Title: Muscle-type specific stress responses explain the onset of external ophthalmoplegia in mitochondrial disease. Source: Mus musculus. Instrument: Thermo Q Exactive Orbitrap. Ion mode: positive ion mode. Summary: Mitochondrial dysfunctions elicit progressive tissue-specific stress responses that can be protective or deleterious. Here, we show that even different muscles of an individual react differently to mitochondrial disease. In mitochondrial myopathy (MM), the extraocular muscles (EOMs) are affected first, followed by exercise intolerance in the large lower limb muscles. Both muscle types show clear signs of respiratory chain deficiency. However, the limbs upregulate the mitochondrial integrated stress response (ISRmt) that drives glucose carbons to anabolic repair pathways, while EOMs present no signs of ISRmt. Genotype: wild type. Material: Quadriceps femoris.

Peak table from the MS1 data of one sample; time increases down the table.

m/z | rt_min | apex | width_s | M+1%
191.128 | 2.29 | 3.2e5 | 13 | -
73.065 | 2.29 | 3.2e5 | 10 | -
245.126 | 2.29 | 2.5e5 | 6 | -
420.259 | 2.31 | 2.0e6 | 12 | 23
212.165 | 2.31 | 1.3e6 | 9 | -
208.133 | 2.31 | 1.2e6 | 10 | -
268.176 | 2.31 | 1.2e6 | 10 | -
210.170 | 2.31 | 1.2e6 | 9 | -
276.171 | 2.31 | 1.1e6 | 13 | -
230.248 | 2.31 | 9.1e5 | 14 | -
190.090 | 2.31 | 8.5e5 | 9 | -
139.075 | 2.31 | 6.2e5 | 20 | -
224.149 | 2.31 | 6.2e5 | 9 | -
239.089 | 2.31 | 5.7e5 | 14 | -
210.149 | 2.31 | 5.2e5 | 29 | -
322.186 | 2.31 | 4.4e5 | 10 | -
323.110 | 2.31 | 4.0e5 | 8 | -
304.248 | 2.31 | 3.5e5 | 14 | -
349.185 | 2.31 | 3.3e5 | 17 | -
175.097 | 2.31 | 2.7e5 | 15 | -
334.222 | 2.31 | 2.6e5 | 7 | -
194.115 | 2.33 | 2.6e6 | 10 | -
215.125 | 2.33 | 2.2e6 | 10 | -
179.107 | 2.33 | 1.7e6 | 12 | -
360.061 | 2.33 | 1.2e6 | 10 | -
196.097 | 2.33 | 1.1e6 | 16 | -
327.201 | 2.33 | 9.2e5 | 10 | -
199.097 | 2.33 | 7.9e5 | 20 | -
223.154 | 2.33 | 7.5e5 | 10 | -
173.117 | 2.33 | 6.7e5 | 14 | -
109.101 | 2.33 | 5.7e5 | 14 | -
273.132 | 2.33 | 4.3e5 | 17 | -
236.128 | 2.33 | 3.6e5 | 24 | -
324.165 | 2.33 | 3.3e5 | 9 | -
151.112 | 2.33 | 2.7e5 | 13 | -
325.174 | 2.33 | 2.6e5 | 7 | -
343.296 | 2.33 | 2.6e5 | 9 | -
190.123 | 2.33 | 2.0e5 | 6 | -
155.107 | 2.35 | 2.0e6 | 13 | -
230.175 | 2.35 | 1.1e6 | 10 | -
220.110 | 2.35 | 8.6e5 | 9 | -
164.107 | 2.35 | 6.6e5 | 17 | -
197.117 | 2.35 | 6.4e5 | 20 | -
232.227 | 2.35 | 5.6e5 | 22 | -
217.191 | 2.35 | 5.3e5 | 10 | -
228.160 | 2.35 | 5.3e5 | 16 | -
275.187 | 2.35 | 4.6e5 | 10 | -
327.142 | 2.35 | 3.8e5 | 12 | -
214.217 | 2.35 | 3.8e5 | 10 | -
245.137 | 2.35 | 3.5e5 | 9 | -
328.223 | 2.35 | 2.9e5 | 8 | -
171.138 | 2.35 | 2.8e5 | 10 | -
204.160 | 2.35 | 2.6e5 | 14 | -
260.222 | 2.37 | 2.8e6 | 14 | 15
69.045 | 2.37 | 1.8e6 | 8 | -
165.112 | 2.37 | 1.6e6 | 7 | -
446.260 | 2.37 | 1.5e6 | 9 | 22
182.081 | 2.37 | 9.7e5 | 13 | -
292.212 | 2.37 | 7.2e5 | 10 | -
306.264 | 2.37 | 7.0e5 | 15 | -
140.107 | 2.37 | 6.2e5 | 13 | -
135.102 | 2.37 | 5.6e5 | 13 | -
182.139 | 2.37 | 5.5e5 | 6 | -
164.074 | 2.37 | 5.0e5 | 8 | -
253.164 | 2.37 | 4.7e5 | 14 | -
122.096 | 2.37 | 4.2e5 | 9 | -
117.091 | 2.37 | 3.7e5 | 8 | -
240.108 | 2.37 | 2.8e5 | 6 | -
196.118 | 2.37 | 2.4e5 | 6 | -
305.157 | 2.39 | 2.6e6 | 7 | -
153.102 | 2.39 | 1.2e6 | 8 | -
321.148 | 2.39 | 1.1e6 | 8 | -
190.144 | 2.39 | 9.4e5 | 9 | -
182.154 | 2.39 | 7.6e5 | 13 | -
160.097 | 2.39 | 6.8e5 | 8 | -
95.086 | 2.39 | 5.1e5 | 13 | -
308.170 | 2.39 | 4.5e5 | 7 | -
210.134 | 2.39 | 4.2e5 | 8 | -
214.143 | 2.39 | 4.0e5 | 19 | -
176.107 | 2.39 | 3.9e5 | 6 | -
213.149 | 2.39 | 3.3e5 | 6 | -
155.082 | 2.39 | 3.3e5 | 9 | -
165.102 | 2.39 | 3.2e5 | 9 | -
303.137 | 2.39 | 3.0e5 | 8 | -
243.170 | 2.39 | 2.7e5 | 8 | -
355.136 | 2.39 | 2.6e5 | 6 | -
257.074 | 2.39 | 2.5e5 | 15 | -
178.123 | 2.39 | 2.1e5 | 12 | -
152.107 | 2.40 | 1.9e6 | 9 | 13
248.222 | 2.40 | 1.3e6 | 9 | -
343.130 | 2.40 | 1.0e6 | 9 | -
176.092 | 2.40 | 1.0e6 | 7 | -
111.117 | 2.40 | 9.5e5 | 7 | -
191.085 | 2.40 | 9.1e5 | 8 | -
179.128 | 2.40 | 7.9e5 | 6 | -
196.133 | 2.40 | 6.2e5 | 15 | -
384.274 | 2.40 | 6.0e5 | 6 | -
453.344 | 2.40 | 4.7e5 | 10 | -
57.070 | 2.40 | 4.3e5 | 7 | -
179.070 | 2.40 | 4.3e5 | 7 | -
185.129 | 2.40 | 3.9e5 | 6 | -
313.126 | 2.40 | 3.9e5 | 6 | -
260.203 | 2.40 | 3.7e5 | 5 | -
162.091 | 2.40 | 3.6e5 | 8 | -
170.154 | 2.40 | 2.4e5 | 8 | -
385.343 | 2.40 | 2.2e5 | 7 | -
186.185 | 2.42 | 1.8e6 | 7 | -
167.107 | 2.42 | 1.4e6 | 10 | -
141.091 | 2.42 | 1.3e6 | 10 | -
209.139 | 2.42 | 1.3e6 | 7 | -
278.233 | 2.42 | 1.2e6 | 8 | -
184.133 | 2.42 | 9.9e5 | 19 | -
223.094 | 2.42 | 9.4e5 | 6 | -
182.118 | 2.42 | 8.8e5 | 9 | -
186.113 | 2.42 | 7.5e5 | 7 | -
235.204 | 2.42 | 6.9e5 | 5 | -
284.207 | 2.42 | 5.8e5 | 5 | -
361.197 | 2.42 | 5.6e5 | 5 | -
248.141 | 2.42 | 5.1e5 | 5 | -
159.102 | 2.42 | 5.1e5 | 9 | -
150.091 | 2.42 | 5.0e5 | 16 | -
283.166 | 2.42 | 4.9e5 | 6 | -
331.223 | 2.42 | 4.9e5 | 7 | -
148.076 | 2.42 | 4.6e5 | 8 | -
198.113 | 2.42 | 4.6e5 | 14 | -
137.133 | 2.42 | 4.2e5 | 8 | -
197.081 | 2.42 | 4.2e5 | 8 | -
230.139 | 2.42 | 4.0e5 | 22 | -
241.105 | 2.42 | 4.0e5 | 6 | -
58.551 | 2.42 | 3.8e5 | 5 | -
199.108 | 2.42 | 3.7e5 | 7 | -
81.070 | 2.42 | 3.6e5 | 12 | -
227.089 | 2.42 | 3.5e5 | 5 | -
298.114 | 2.42 | 3.4e5 | 7 | -
220.154 | 2.42 | 2.9e5 | 5 | -
211.144 | 2.42 | 2.9e5 | 9 | -
257.186 | 2.42 | 2.8e5 | 7 | -
226.144 | 2.42 | 2.4e5 | 10 | -
145.097 | 2.42 | 2.2e5 | 9 | -
213.123 | 2.42 | 2.1e5 | 13 | -
204.123 | 2.44 | 2.6e6 | 6 | -
301.119 | 2.44 | 2.5e6 | 5 | -
253.128 | 2.44 | 2.3e6 | 5 | -
402.212 | 2.44 | 2.2e6 | 6 | -
319.136 | 2.44 | 2.0e6 | 3 | -
275.111 | 2.44 | 1.9e6 | 5 | -
187.097 | 2.44 | 1.8e6 | 6 | -
166.086 | 2.44 | 1.7e6 | 6 | -
332.243 | 2.44 | 1.7e6 | 6 | -
89.060 | 2.44 | 1.5e6 | 8 | -
133.086 | 2.44 | 1.5e6 | 6 | -
177.112 | 2.44 | 1.4e6 | 6 | -
139.087 | 2.44 | 1.3e6 | 5 | -
160.133 | 2.44 | 1.3e6 | 7 | -
352.232 | 2.44 | 1.3e6 | 6 | -
169.086 | 2.44 | 1.2e6 | 6 | -
225.110 | 2.44 | 1.2e6 | 6 | -
297.154 | 2.44 | 1.2e6 | 5 | -
238.144 | 2.44 | 1.1e6 | 6 | -
180.102 | 2.44 | 1.1e6 | 16 | -
116.071 | 2.44 | 1.0e6 | 9 | -
403.217 | 2.44 | 1.0e6 | 3 | -
275.197 | 2.44 | 9.8e5 | 5 | -
288.217 | 2.44 | 9.4e5 | 6 | -
209.079 | 2.44 | 9.3e5 | 6 | -
156.102 | 2.44 | 8.8e5 | 10 | -
88.076 | 2.44 | 8.7e5 | 9 | -
168.102 | 2.44 | 7.1e5 | 12 | -
165.091 | 2.44 | 7.0e5 | 5 | -
358.259 | 2.44 | 6.8e5 | 6 | -
231.170 | 2.44 | 6.6e5 | 12 | -
127.075 | 2.44 | 6.3e5 | 7 | -
363.162 | 2.44 | 6.1e5 | 5 | -
548.202 | 2.44 | 5.8e5 | 5 | -
203.139 | 2.44 | 5.7e5 | 8 | -
141.066 | 2.44 | 5.7e5 | 5 | -
299.110 | 2.44 | 5.1e5 | 5 | -
185.081 | 2.44 | 5.1e5 | 12 | -
143.107 | 2.44 | 5.0e5 | 10 | -
425.200 | 2.44 | 5.0e5 | 5 | -
128.071 | 2.44 | 4.9e5 | 15 | -
178.086 | 2.44 | 4.8e5 | 6 | -
204.196 | 2.44 | 4.8e5 | 5 | -
193.156 | 2.44 | 4.7e5 | 7 | -
125.096 | 2.44 | 4.6e5 | 7 | -
154.123 | 2.44 | 4.1e5 | 14 | -
168.138 | 2.44 | 4.0e5 | 24 | -
130.123 | 2.44 | 4.0e5 | 16 | -
59.049 | 2.44 | 3.9e5 | 15 | -
225.073 | 2.44 | 3.7e5 | 5 | -
206.102 | 2.44 | 3.4e5 | 8 | -
187.144 | 2.44 | 3.3e5 | 5 | -
214.107 | 2.44 | 3.1e5 | 9 | -
312.202 | 2.44 | 3.0e5 | 6 | -
290.233 | 2.44 | 2.9e5 | 6 | -
117.102 | 2.44 | 2.9e5 | 9 | -
329.158 | 2.44 | 2.9e5 | 6 | -
238.165 | 2.44 | 2.7e5 | 6 | -
136.075 | 2.44 | 2.7e5 | 10 | -
286.201 | 2.44 | 2.6e5 | 7 | -
199.144 | 2.44 | 2.5e5 | 7 | -
255.120 | 2.44 | 2.4e5 | 9 | -
254.138 | 2.44 | 2.2e5 | 8 | -
210.110 | 2.46 | 2.6e6 | 6 | -
279.137 | 2.46 | 2.3e6 | 6 | 21
157.083 | 2.46 | 2.1e6 | 6 | -
401.114 | 2.46 | 2.1e6 | 6 | -
190.107 | 2.46 | 1.6e6 | 18 | -
215.139 | 2.46 | 1.5e6 | 5 | -
149.074 | 2.46 | 1.3e6 | 6 | -
174.113 | 2.46 | 1.3e6 | 6 | -
288.134 | 2.46 | 1.2e6 | 5 | 30
144.102 | 2.46 | 9.9e5 | 10 | -
330.250 | 2.46 | 9.2e5 | 6 | -
378.071 | 2.46 | 8.7e5 | 6 | -
185.092 | 2.46 | 8.2e5 | 5 | -
194.081 | 2.46 | 8.1e5 | 5 | -
152.071 | 2.46 | 7.5e5 | 8 | -
423.096 | 2.46 | 5.7e5 | 8 | -
416.212 | 2.46 | 5.1e5 | 6 | -
206.175 | 2.46 | 4.9e5 | 9 | -
238.108 | 2.46 | 4.9e5 | 5 | -
201.123 | 2.46 | 4.7e5 | 6 | -
143.070 | 2.46 | 4.7e5 | 6 | -
155.070 | 2.46 | 4.6e5 | 9 | -
86.060 | 2.46 | 4.0e5 | 13 | -
243.121 | 2.46 | 3.7e5 | 3 | -
169.097 | 2.46 | 3.2e5 | 10 | -
285.095 | 2.46 | 2.6e5 | 8 | -
158.097 | 2.46 | 2.3e5 | 12 | -
163.123 | 2.46 | 1.9e5 | 10 | -
176.038 | 2.48 | 1.0e6 | 13 | -
304.212 | 2.48 | 9.9e5 | 7 | -
258.170 | 2.48 | 5.1e5 | 9 | -
144.066 | 2.48 | 4.9e5 | 8 | -
180.065 | 2.48 | 3.6e5 | 6 | -
172.097 | 2.48 | 3.1e5 | 20 | -
100.076 | 2.50 | 2.8e6 | 9 | -
74.060 | 2.50 | 2.3e6 | 5 | -
209.102 | 2.50 | 1.4e6 | 8 | -
81.045 | 2.50 | 1.3e6 | 20 | -
231.084 | 2.50 | 1.1e6 | 7 | -
97.040 | 2.50 | 9.5e5 | 13 | -
90.055 | 2.50 | 9.4e5 | 16 | -
147.998 | 2.50 | 6.8e5 | 75 | -
226.129 | 2.50 | 5.4e5 | 8 | -
72.081 | 2.50 | 5.3e5 | 55 | -
104.008 | 2.50 | 5.0e5 | 69 | -
116.107 | 2.50 | 4.7e5 | 11 | -
113.107 | 2.50 | 4.4e5 | 44 | -
70.065 | 2.50 | 3.6e5 | 35 | -
269.161 | 2.50 | 3.2e5 | 6 | -
60.045 | 2.50 | 3.2e5 | 40 | -
112.087 | 2.50 | 2.6e5 | 11 | -
126.091 | 2.50 | 1.9e5 | 6 | -
168.123 | 2.52 | 2.8e6 | 14 | 7
274.936 | 2.52 | 1.1e6 | 67 | -
201.110 | 2.52 | 1.1e6 | 14 | -
283.140 | 2.52 | 2.3e5 | 6 | -
655.335 | 2.52 | 2.2e5 | 16 | -
248.249 | 2.52 | 2.1e5 | 5 | -
141.102 | 2.52 | 1.4e5 | 14 | -
245.100 | 2.54 | 3.4e5 | 18 | -
247.210 | 2.54 | 2.7e5 | 14 | -
195.077 | 2.54 | 1.5e5 | 26 | -
148.043 | 2.56 | 5.9e5 | 12 | -
128.948 | 2.56 | 5.2e5 | 19 | -
128.992 | 2.56 | 1.5e5 | 11 | -
74.060 | 2.58 | 1.7e6 | 13 | -
124.076 | 2.58 | 1.6e6 | 14 | 9
59.061 | 2.58 | 1.2e6 | 20 | -
218.221 | 2.58 | 3.9e5 | 16 | -
218.226 | 2.58 | 2.0e5 | 9 | -
137.071 | 2.58 | 1.8e5 | 19 | -
187.094 | 2.58 | 1.5e5 | 11 | -
246.170 | 2.60 | 2.4e6 | 14 | 16
84.081 | 2.60 | 1.8e5 | 15 | -
111.092 | 2.60 | 1.6e5 | 46 | -
176.165 | 2.60 | 1.4e5 | 6 | -
132.102 | 2.62 | 8.9e5 | 37 | -
82.065 | 2.62 | 2.7e5 | 18 | -
110.097 | 2.62 | 1.5e5 | 15 | -
340.348 | 2.62 | 1.3e5 | 13 | -
380.900 | 2.64 | 1.5e6 | 70 | -
402.882 | 2.64 | 1.1e6 | 71 | -
244.155 | 2.64 | 6.6e5 | 14 | -
358.918 | 2.64 | 6.1e5 | 57 | -
128.958 | 2.64 | 4.6e5 | 29 | -
322.142 | 2.64 | 3.6e5 | 14 | -
632.847 | 2.64 | 2.5e5 | 40 | -
136.062 | 2.64 | 1.8e5 | 14 | -
254.115 | 2.64 | 1.7e5 | 16 | -
298.097 | 2.66 | 1.1e6 | 19 | 14
424.864 | 2.66 | 4.3e5 | 78 | -
255.065 | 2.66 | 3.4e5 | 20 | -
136.076 | 2.66 | 2.9e5 | 19 | -
218.197 | 2.66 | 2.1e5 | 27 | -
190.954 | 2.66 | 2.0e5 | 41 | -
239.079 | 2.66 | 1.6e5 | 15 | -
271.075 | 2.66 | 1.5e5 | 11 | -
69.070 | 2.68 | 1.1e6 | 18 | -
102.091 | 2.68 | 7.6e5 | 29 | -
181.017 | 2.68 | 3.3e5 | 11 | -
125.071 | 2.68 | 3.2e5 | 18 | -
115.123 | 2.68 | 2.3e5 | 47 | -
146.027 | 2.68 | 1.6e5 | 11 | -
122.060 | 2.68 | 1.4e5 | 7 | -
203.008 | 2.70 | 8.7e5 | 20 | -
131.070 | 2.72 | 2.9e5 | 16 | -
146.060 | 2.72 | 1.8e5 | 32 | -
62.984 | 2.72 | 1.4e5 | 8 | -
486.865 | 2.74 | 4.6e5 | 75 | -
548.865 | 2.74 | 4.5e5 | 43 | -
221.671 | 2.74 | 3.8e5 | 7 | -
199.037 | 2.74 | 2.3e5 | 12 | -
140.070 | 2.74 | 1.4e5 | 8 | -
151.016 | 2.74 | 1.3e5 | 8 | -
134.081 | 2.75 | 4.2e5 | 18 | -
132.077 | 2.75 | 2.3e5 | 20 | -
114.055 | 2.75 | 1.4e5 | 6 | -
110.060 | 2.77 | 9.0e5 | 19 | -
244.035 | 2.77 | 2.7e5 | 19 | -
133.076 | 2.79 | 2.8e5 | 19 | -
144.982 | 2.79 | 2.6e5 | 35 | -
170.950 | 2.79 | 2.4e5 | 40 | -
150.058 | 2.79 | 1.6e5 | 12 | -
161.092 | 2.79 | 1.4e5 | 29 | -
61.040 | 2.81 | 8.3e5 | 86 | -
329.005 | 2.81 | 1.7e5 | 23 | -
610.865 | 2.83 | 2.3e5 | 36 | -
123.050 | 2.83 | 2.2e5 | 6 | -
139.050 | 2.83 | 2.0e5 | 16 | -
143.082 | 2.83 | 1.7e5 | 33 | -
224.128 | 2.85 | 2.8e6 | 39 | 14
212.936 | 2.85 | 2.7e6 | 53 | -
252.928 | 2.85 | 2.7e6 | 50 | 3
202.107 | 2.85 | 1.3e6 | 12 | 13
234.077 | 2.85 | 1.3e6 | 35 | 7
243.183 | 2.85 | 1.1e6 | 5 | 32
194.085 | 2.85 | 1.0e6 | 29 | -
208.939 | 2.85 | 9.0e5 | 36 | -
380.874 | 2.85 | 8.3e5 | 73 | -
300.199 | 2.85 | 8.1e5 | 5 | -
215.139 | 2.85 | 7.8e5 | 9 | -
264.082 | 2.85 | 7.5e5 | 11 | -
203.223 | 2.85 | 6.4e5 | 9 | 18
194.118 | 2.85 | 6.3e5 | 40 | -
184.097 | 2.85 | 5.7e5 | 12 | -
276.181 | 2.85 | 5.5e5 | 11 | -
207.134 | 2.85 | 3.9e5 | 13 | -
304.075 | 2.85 | 3.3e5 | 9 | -
258.170 | 2.85 | 2.9e5 | 14 | -
446.846 | 2.85 | 2.8e5 | 69 | -
182.165 | 2.85 | 2.6e5 | 25 | -
209.154 | 2.85 | 2.4e5 | 11 | -
210.197 | 2.85 | 2.1e5 | 21 | -
188.027 | 2.85 | 2.0e5 | 26 | -
249.144 | 2.85 | 1.8e5 | 13 | -
256.059 | 2.85 | 1.8e5 | 33 | -
286.064 | 2.85 | 1.8e5 | 7 | -
215.077 | 2.85 | 1.7e5 | 22 | -
193.108 | 2.85 | 1.5e5 | 13 | -
370.046 | 2.85 | 1.5e5 | 9 | -
167.082 | 2.85 | 1.5e5 | 13 | -
269.124 | 2.85 | 1.5e5 | 9 | -
115.070 | 2.85 | 1.4e5 | 15 | -
158.165 | 2.85 | 1.4e5 | 20 | -
123.050 | 2.87 | 3.7e5 | 7 | -
130.958 | 2.91 | 5.9e5 | 53 | -
139.123 | 2.91 | 4.7e5 | 49 | -
169.950 | 2.91 | 3.4e5 | 34 | -
442.901 | 2.91 | 3.2e5 | 47 | -
358.893 | 2.91 | 2.9e5 | 69 | -
212.033 | 2.91 | 2.1e5 | 34 | -
508.847 | 2.91 | 2.0e5 | 5 | -
131.070 | 2.91 | 1.7e5 | 14 | -
184.181 | 2.91 | 1.6e5 | 25 | -
205.144 | 2.91 | 1.3e5 | 56 | -
381.085 | 2.93 | 1.5e5 | 21 | -
132.077 | 2.95 | 2.4e5 | 25 | -
526.883 | 2.97 | 7.7e5 | 73 | -
123.051 | 2.97 | 7.3e5 | 11 | -
359.103 | 2.97 | 3.0e5 | 20 | -
123.051 | 2.99 | 1.2e6 | 9 | -
464.883 | 2.99 | 7.4e5 | 73 | -
327.008 | 2.99 | 1.6e5 | 62 | -
96.044 | 3.01 | 1.2e6 | 56 | 9
128.960 | 3.01 | 3.5e5 | 15 | -
251.160 | 3.03 | 1.8e5 | 20 | -
137.046 | 3.03 | 1.7e5 | 36 | -
694.846 | 3.03 | 1.5e5 | 67 | -
123.051 | 3.05 | 1.7e6 | 8 | -
59.061 | 3.05 | 1.0e6 | 34 | -
89.071 | 3.05 | 2.0e5 | 54 | -
157.097 | 3.05 | 1.8e5 | 34 | -
128.915 | 3.05 | 1.5e5 | 7 | -
123.062 | 3.13 | 5.9e5 | 9 | -
106.972 | 3.15 | 2.8e6 | 13 | -
209.973 | 3.16 | 1.7e5 | 27 | -
124.061 | 3.16 | 1.5e5 | 15 | -
